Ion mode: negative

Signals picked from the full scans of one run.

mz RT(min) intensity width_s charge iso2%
651.123 1.43 1.3e2 4 - -
143.048 1.43 9.9e1 8 - -
128.037 1.43 9.5e1 8 - -
254.083 1.44 1.8e2 6 - -
210.092 1.44 8.9e1 8 - -
666.074 1.45 3.0e2 6 1 28
272.091 1.45 3.0e2 8 - -
288.071 1.45 1.1e2 7 1 10
338.071 1.45 7.8e1 7 - -
179.049 1.45 7.4e1 7 - -
637.122 1.45 7.3e1 6 - -
308.079 1.45 9.4e1 8 - -
969.192 1.46 8.3e1 5 1 -
781.085 1.47 1.5e2 7 1 34
540.055 1.49 2.6e2 7 1 -
571.970 1.50 8.7e1 14 - -
1180.178 1.51 8.2e1 9 1 -
440.046 1.57 1.9e2 5 - -
534.958 1.57 1.7e2 5 - -
438.038 1.61 1.9e3 12 - -
873.092 1.61 3.2e2 6 1 36
926.007 1.61 2.9e2 6 1 43
586.922 1.61 8.6e1 9 - -
436.010 1.62 4.1e3 5 - -
437.050 1.62 2.0e3 11 - -
911.048 1.62 9.6e2 8 1 43
372.045 1.62 6.6e2 8 1 14
436.543 1.62 5.4e2 5 1 -
436.674 1.62 3.2e2 4 - -
436.362 1.62 2.5e2 4 - -
895.072 1.62 1.2e2 6 1 -
586.931 1.62 1.0e2 7 - -
516.000 1.62 8.1e1 8 - -
1363.066 1.62 7.8e1 5 1 -
439.050 1.62 3.6e2 13 - -
534.965 1.62 2.0e2 5 1 24
440.054 1.62 1.9e2 4 - -
373.047 1.62 1.0e2 4 - -
897.055 1.63 1.0e2 9 - -
488.965 1.64 7.6e1 6 - -
604.971 1.67 1.2e2 5 - -
590.012 1.67 1.0e2 4 - -
598.103 1.80 7.8e1 3 - -
330.120 1.83 1.2e2 3 - -
763.217 1.87 3.3e2 4 1 -
665.067 1.89 1.1e2 4 - -
664.060 1.89 1.0e2 4 - -
649.103 1.89 7.4e1 4 - -
611.145 1.89 9.7e2 4 1 16
513.148 1.91 2.3e2 5 1 -
515.163 1.97 1.7e2 3 1 -
763.216 1.98 2.8e2 3 1 16
645.191 1.98 1.7e2 4 1 -
939.077 2.00 8.1e1 3 - -
451.063 2.01 9.8e2 4 - -
452.056 2.01 9.6e2 4 1 10
386.063 2.01 2.0e2 3 - -
647.203 2.02 1.5e2 3 1 11
548.977 2.02 1.2e2 4 - -
685.188 2.05 1.6e2 4 1 -
568.081 2.06 2.0e2 5 - -
568.086 2.07 2.1e2 3 - -
645.188 2.10 1.7e2 3 1 -
340.133 2.19 1.3e2 3 - -
303.076 2.22 1.1e2 2 - -
500.147 2.23 1.6e2 3 - -
372.045 2.29 1.1e2 3 - -
536.114 2.32 7.3e2 3 1 16
538.133 2.37 7.7e1 3 - -
418.087 2.38 2.7e2 3 - -
464.072 2.40 1.2e3 2 1 20
224.058 2.41 2.3e2 3 - -
341.099 2.44 7.4e1 3 - -
303.075 2.46 2.6e2 2 - -
309.121 2.51 2.9e2 3 - -
164.074 2.56 8.0e1 3 - -
338.092 2.57 7.5e1 2 - -
406.030 2.59 1.4e3 3 - -
463.051 2.59 5.0e2 3 1 15
479.044 2.59 3.0e2 4 - -
407.038 2.59 2.7e2 3 - -
408.033 2.59 2.6e2 3 - -
422.028 2.59 2.4e2 4 - -
477.031 2.60 2.7e2 4 1 -
382.105 2.66 1.2e2 3 - -
341.100 2.66 7.9e1 3 - -
374.062 2.68 2.5e2 3 - -
322.096 2.68 8.4e1 3 - -
727.195 2.73 9.0e1 3 - -
138.057 2.77 8.0e1 3 - -
404.007 2.83 1.2e2 4 - -
479.091 2.87 9.4e2 3 - -
480.089 2.87 8.2e2 3 1 -
577.008 2.88 1.6e2 3 1 -
414.091 2.88 8.1e1 2 - -
593.175 2.92 1.2e2 3 - -
727.198 2.97 5.0e2 2 1 9
420.000 3.12 4.4e3 2 - -
500.008 3.12 1.3e3 3 1 23
423.057 3.12 3.8e2 5 - -
879.061 3.12 2.9e2 4 1 -
886.158 3.12 9.9e1 4 - -
899.019 3.12 9.8e1 4 - -
892.012 3.12 9.1e1 3 - -
248.851 3.12 8.7e1 3 - -
422.043 3.13 3.5e3 4 - -
420.352 3.13 1.8e3 2 1 8
841.103 3.13 1.7e3 3 1 38
894.015 3.13 9.9e2 3 1 38
1315.080 3.13 7.2e2 3 1 92
865.074 3.13 3.8e2 3 1 31
863.085 3.13 3.4e2 4 1 -
761.144 3.13 3.0e2 3 1 31
421.527 3.13 2.5e2 3 - -
178.039 3.13 2.0e2 3 - -
921.061 3.13 1.8e2 2 - -
259.016 3.13 1.7e2 3 - -
1286.121 3.13 1.6e2 3 1 59
814.062 3.13 1.5e2 3 - -
290.991 3.13 1.1e2 4 - -
274.994 3.13 1.0e2 3 - -
991.984 3.13 1.0e2 2 1 -
422.772 3.13 8.3e1 6 - -
420.786 3.13 8.0e1 2 - -
519.979 3.13 7.6e1 6 - -
421.775 3.14 8.4e1 4 - -
508.107 3.15 1.0e2 3 - -
518.967 3.15 2.8e2 6 - -
436.046 3.16 8.5e2 7 1 -
323.137 3.18 7.8e2 3 - -
324.144 3.18 1.4e2 3 - -
286.069 3.21 2.3e2 3 - -
429.988 3.21 1.3e2 3 - -
624.047 3.21 1.1e2 2 - -
153.021 3.21 8.5e1 3 - -
371.103 3.22 1.2e2 3 - -
137.017 3.24 7.9e1 2 - -
551.181 3.31 1.8e2 3 - -
591.028 3.39 3.2e2 2 1 -
496.114 3.39 2.1e2 2 - -
492.445 3.39 8.2e1 2 - -
494.107 3.40 2.4e3 3 - -
428.110 3.40 2.9e2 4 - -
993.085 3.40 2.8e2 3 - -
964.143 3.40 1.0e2 3 - -
940.170 3.41 6.8e2 3 1 29
1442.160 3.41 1.6e2 3 1 75
860.214 3.41 1.3e2 2 1 -
290.990 3.41 8.2e1 4 - -
447.557 3.42 1.8e3 2 - -
447.697 3.42 1.6e3 2 - -
447.373 3.42 1.2e3 2 - -
815.162 3.42 5.8e2 3 - -
388.078 3.42 5.0e2 3 - -
948.034 3.42 4.9e2 3 1 -
895.120 3.42 4.9e2 3 1 35
450.056 3.42 4.2e2 4 - -
479.051 3.42 3.9e2 4 1 22
527.017 3.42 2.9e2 3 - -
917.106 3.42 2.0e2 3 - -
919.087 3.42 1.8e2 3 - -
817.165 3.42 1.5e2 3 - -
1398.101 3.42 1.2e2 3 1 -
927.114 3.42 1.1e2 4 - -
448.574 3.42 1.1e2 4 - -
1024.183 3.42 1.1e2 3 - -
259.019 3.42 9.1e1 4 - -
480.051 3.42 8.5e1 5 - -
248.852 3.42 7.8e1 4 - -
463.057 3.42 1.6e2 4 - -
545.979 3.43 2.3e2 5 - -
451.057 3.44 3.1e2 6 1 14
771.238 3.44 1.7e2 3 - -
208.040 3.44 8.8e1 3 - -
223.063 3.45 8.2e2 4 1 -
385.117 3.45 3.7e2 2 1 -
530.042 3.46 8.2e1 3 - -
388.080 3.53 2.3e2 3 1 -
446.120 3.55 9.6e1 3 - -
755.209 3.56 3.5e2 3 1 -
247.065 3.70 9.7e1 3 1 -
508.102 3.70 1.1e2 3 - -
351.125 3.72 1.5e2 3 - -
223.065 3.74 1.7e2 3 - -
739.206 3.75 7.3e3 3 1 11
838.142 3.75 3.1e2 3 - -
839.140 3.75 2.9e2 3 - -
1133.314 3.75 2.0e2 3 - -
837.183 3.75 1.9e2 3 - -
792.123 3.75 1.6e2 3 - -
802.209 3.75 1.3e2 3 - -
1085.307 3.75 4.4e2 3 1 -
501.131 3.75 8.1e1 4 - -
775.189 3.75 7.8e1 3 - -
444.005 3.76 1.2e2 3 1 -
450.058 3.81 9.1e2 4 1 21
435.071 3.81 8.8e2 3 - -
436.065 3.81 8.3e2 3 1 -
532.985 3.81 1.3e2 2 - -
422.059 3.82 1.6e3 3 - -
423.068 3.82 4.0e2 3 - -
424.064 3.82 2.5e2 3 1 -
310.098 3.82 8.9e1 3 - -
385.094 3.84 4.0e3 2 - -
386.117 3.84 1.8e3 4 - -
1210.280 3.84 7.4e2 3 1 45
247.064 3.84 7.3e2 3 - -
871.163 3.84 4.9e2 3 - -
387.129 3.84 4.4e2 3 1 -
325.096 3.84 2.5e2 4 - -
224.070 3.84 2.3e2 3 1 -
164.050 3.84 2.3e2 4 - -
795.203 3.84 1.6e2 3 - -
295.086 3.84 1.2e2 4 - -
1181.320 3.84 8.5e1 3 - -
205.047 3.85 1.5e3 2 - -
223.061 3.85 1.4e3 4 - -
824.149 3.85 1.1e3 3 1 15
771.227 3.85 5.2e2 3 1 12
190.027 3.85 4.0e2 4 - -
206.060 3.85 3.1e2 3 - -
531.045 3.85 2.9e2 5 1 -
265.077 3.85 2.9e2 4 1 -
385.590 3.85 2.9e2 2 - -
769.222 3.85 1.8e2 3 1 -
1596.400 3.85 1.8e2 2 1 -
551.184 3.85 1.4e2 4 - -
1157.364 3.85 1.2e2 3 - -
221.084 3.85 1.1e2 3 - -
870.170 3.85 1.1e2 4 - -
473.092 3.85 1.1e2 3 1 -
385.419 3.85 8.2e1 3 - -
385.709 3.85 8.2e1 3 - -
179.072 3.85 7.9e1 4 - -
501.086 3.86 1.2e2 4 - -
530.040 3.86 5.1e2 4 - -
581.191 3.87 1.1e2 3 - -
593.150 3.88 1.2e2 3 1 -
477.191 3.88 8.0e1 3 - -
232.077 3.90 2.5e2 3 - -
755.206 3.90 1.8e2 3 - -
233.073 3.90 1.3e2 3 - -
509.062 3.93 3.0e2 5 - -
575.986 3.93 2.2e2 3 - -
479.069 3.94 1.2e3 4 1 40
509.058 3.94 3.1e2 3 1 -
493.063 3.94 1.9e2 3 - -
873.168 3.94 1.1e2 3 - -
525.052 3.94 8.9e1 3 - -
875.177 3.94 8.0e1 2 - -
483.066 3.94 7.6e1 4 - -
1029.260 3.95 1.3e2 3 - -
506.124 3.95 1.1e2 3 - -
389.127 3.96 3.2e2 3 1 -
551.180 3.97 2.1e2 8 1 -
577.157 3.97 8.3e1 3 - -
385.112 3.98 1.7e3 4 - -
386.121 3.98 4.2e2 3 1 -
205.053 3.98 4.0e2 3 - -
223.065 3.98 3.8e2 4 1 -
190.030 3.98 8.5e1 3 - -
609.149 3.99 5.5e2 3 - -
247.067 3.99 1.4e2 3 - -
681.244 4.00 3.2e2 3 1 10
519.190 4.00 3.1e2 3 1 -
357.137 4.00 7.8e1 3 - -
797.330 4.02 9.9e1 4 1 -
431.195 4.03 6.6e2 3 1 -
485.112 4.03 1.2e2 3 - -
223.137 4.03 9.1e1 3 - -
389.129 4.03 2.7e2 3 1 -
193.053 4.04 1.4e2 3 - -
195.070 4.04 8.0e1 3 - -
369.086 4.05 4.3e2 2 - -
755.209 4.11 3.1e2 3 1 -
533.172 4.14 9.1e1 4 - -
1341.350 4.15 2.2e2 4 1 38
648.164 4.15 1.9e2 4 2 -
825.248 4.16 2.0e2 3 1 -
352.107 4.18 4.0e2 3 - -
369.086 4.18 1.9e2 4 - -
172.099 4.18 1.3e2 3 - -
130.089 4.19 1.6e2 3 - -
659.125 4.20 4.2e2 3 1 16
513.212 4.20 2.3e2 3 - -
209.050 4.20 7.4e1 4 - -
769.207 4.21 1.0e2 3 - -
692.074 4.26 1.6e2 4 - -
693.077 4.26 1.3e2 3 - -
646.066 4.26 1.1e2 3 1 -
593.149 4.27 3.3e3 4 1 10
404.093 4.28 1.7e2 4 - -
322.099 4.28 1.5e2 3 - -
915.287 4.28 1.3e2 2 1 16
402.091 4.29 9.7e2 3 - -
403.099 4.29 2.1e2 3 - -
420.039 4.29 1.7e2 4 1 -
235.124 4.29 1.3e2 3 - -
420.044 4.30 2.1e2 4 1 -
235.120 4.30 1.2e2 4 - -
662.214 4.31 8.5e1 5 - -
623.164 4.34 1.0e2 3 - -
943.357 4.35 1.2e2 3 1 -
753.230 4.37 3.1e2 4 1 -
739.207 4.37 1.5e2 5 1 -
475.178 4.41 1.0e2 3 - -
402.093 4.42 4.4e2 3 1 16
419.137 4.43 7.3e1 5 - -
813.324 4.47 1.2e2 3 - -
797.328 4.48 9.8e1 3 1 -
480.070 4.52 1.2e3 4 1 17
477.048 4.53 4.3e3 2 - -
446.046 4.53 1.7e3 3 - -
478.065 4.53 1.6e3 3 - -
447.055 4.53 1.2e3 3 - -
479.066 4.53 1.2e3 4 - -
449.069 4.53 3.0e2 4 - -
575.986 4.53 2.4e2 4 1 -
509.058 4.53 2.3e2 5 - -
1008.059 4.53 1.4e2 2 1 -
955.140 4.53 1.3e2 3 - -
543.063 4.53 1.1e2 4 - -
1025.290 4.53 1.0e2 3 - -
525.051 4.53 8.0e1 4 - -
464.077 4.54 2.6e2 4 1 -
450.076 4.54 1.7e2 2 - -
739.220 4.54 1.1e2 4 - -
547.998 4.54 7.6e1 4 - -
739.212 4.55 1.6e2 4 1 -
485.113 4.56 8.1e1 4 - -
431.195 4.57 6.5e2 3 1 6
530.115 4.57 2.5e2 4 1 -
578.163 4.61 2.4e3 3 1 -
676.079 4.61 4.2e2 4 - -
675.126 4.61 1.1e2 3 - -
679.085 4.61 7.6e1 3 - -
577.145 4.62 5.7e3 2 - -
677.084 4.62 3.6e2 3 - -
1155.338 4.62 2.6e2 2 1 -
630.069 4.62 7.5e1 2 1 -
385.123 4.65 1.1e2 3 - -
565.197 4.67 1.4e2 4 - -
521.208 4.69 1.8e2 3 - -
329.141 4.70 1.3e2 2 1 -
781.302 4.71 1.8e2 5 - -
781.294 4.72 1.7e2 4 - -
533.174 4.79 1.1e2 5 - -
341.123 4.80 1.8e2 4 1 -
389.132 4.81 2.0e2 4 - -
485.003 4.88 8.0e1 3 - -
505.138 4.89 1.1e2 4 - -
1057.183 4.90 9.5e1 3 - -
1466.164 4.90 7.6e1 4 - -
732.065 4.90 3.0e3 4 1 21
223.043 4.90 2.4e3 3 - -
339.075 4.90 2.0e3 4 - -
679.153 4.90 1.3e3 3 1 -
164.045 4.90 9.9e2 4 - -
224.069 4.90 9.8e2 5 - -
223.419 4.90 9.5e2 3 - -
703.116 4.90 7.4e2 5 1 11
208.039 4.90 5.7e2 4 - -
223.519 4.90 5.3e2 3 - -
179.073 4.90 5.2e2 4 1 -
223.290 4.90 4.5e2 4 - -
340.082 4.90 3.8e2 4 1 -
149.027 4.90 2.1e2 5 - -
728.076 4.90 1.6e2 5 1 -
717.097 4.90 1.3e2 2 - -
166.067 4.90 1.1e2 4 - -
309.107 4.90 1.1e2 4 - -
147.048 4.90 1.0e2 4 - -
163.043 4.90 1.0e2 4 - -
1017.224 4.90 9.1e1 3 - -
677.136 4.91 4.2e3 4 1 -
133.016 4.91 1.1e3 4 - -
439.002 4.91 5.9e2 5 1 10
115.005 4.91 4.6e2 4 1 -
701.132 4.91 3.9e2 4 1 -
517.140 4.91 3.3e2 4 1 -
222.057 4.91 3.1e2 5 - -
1073.158 4.91 2.8e2 4 1 66
225.066 4.91 2.5e2 4 - -
561.128 4.91 2.1e2 4 - -
1071.148 4.91 1.9e2 4 1 -
711.144 4.91 1.9e2 4 1 -
165.057 4.91 1.9e2 4 - -
649.182 4.91 1.8e2 4 - -
1070.140 4.91 1.5e2 4 - -
338.072 4.91 1.4e2 4 - -
695.151 4.91 1.3e2 4 1 -
807.315 4.91 1.2e2 3 1 -
178.067 4.91 1.0e2 7 - -
209.047 4.91 9.7e1 5 - -
134.023 4.91 7.6e1 4 - -
427.106 4.92 6.5e2 6 - -
730.059 4.92 5.6e2 8 - -
731.062 4.92 5.0e2 8 - -
445.123 4.92 1.7e2 5 - -
737.075 4.92 1.5e2 4 - -
